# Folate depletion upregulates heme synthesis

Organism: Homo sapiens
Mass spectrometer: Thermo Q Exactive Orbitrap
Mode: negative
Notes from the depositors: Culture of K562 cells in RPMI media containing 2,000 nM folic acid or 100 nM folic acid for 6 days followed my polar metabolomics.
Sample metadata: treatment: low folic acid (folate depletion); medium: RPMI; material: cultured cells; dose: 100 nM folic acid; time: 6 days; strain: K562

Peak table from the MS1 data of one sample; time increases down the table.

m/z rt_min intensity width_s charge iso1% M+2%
240.015 6.72 1.6e5 17 - - -
175.025 6.72 1.5e5 46 - - -
200.056 6.72 1.4e5 22 - - -
154.947 6.72 1.4e5 13 - - -
237.061 6.72 1.4e5 10 - - -
295.021 6.72 1.4e5 10 1 8 -
243.062 6.72 1.1e5 19 - - -
312.036 6.72 1.1e5 6 - - -
232.046 6.72 1.0e5 6 - - -
248.973 6.72 1.0e5 6 - - -
382.126 6.72 9.4e4 6 - - -
623.028 6.72 9.3e4 6 - - -
227.067 6.72 8.6e4 6 - - -
256.236 6.72 8.3e4 16 - - -
399.057 6.72 8.3e4 13 - - -
343.049 6.72 8.3e4 9 - - -
359.062 6.72 7.8e4 9 - - -
247.046 6.75 4.9e5 17 - - -
228.051 6.75 2.3e5 16 - - -
317.051 6.75 1.4e5 16 1 7 -
247.009 6.75 1.3e5 10 - - -
276.036 6.75 1.0e5 14 - - -
324.036 6.75 9.5e4 12 - - -
225.040 6.75 8.1e4 40 - - -
169.098 6.75 8.1e4 37 - - -
267.062 6.75 8.1e4 6 - - -
230.067 6.75 7.7e4 17 - - -
414.067 6.75 7.5e4 6 - - -
281.248 6.75 7.4e4 11 - - -
385.041 6.79 6.2e5 4 1 14 -
347.062 6.79 3.2e5 55 1 13 9
126.905 6.79 2.2e5 9 - - -
173.026 6.79 2.1e5 9 - - -
112.040 6.79 1.4e5 9 - - -
360.057 6.79 1.3e5 26 1 20 -
294.179 6.79 1.0e5 9 - - -
170.009 6.79 9.7e4 26 - - -
270.030 6.79 9.6e4 12 - - -
325.184 6.79 8.8e4 10 - - -
341.063 6.79 8.6e4 13 - - -
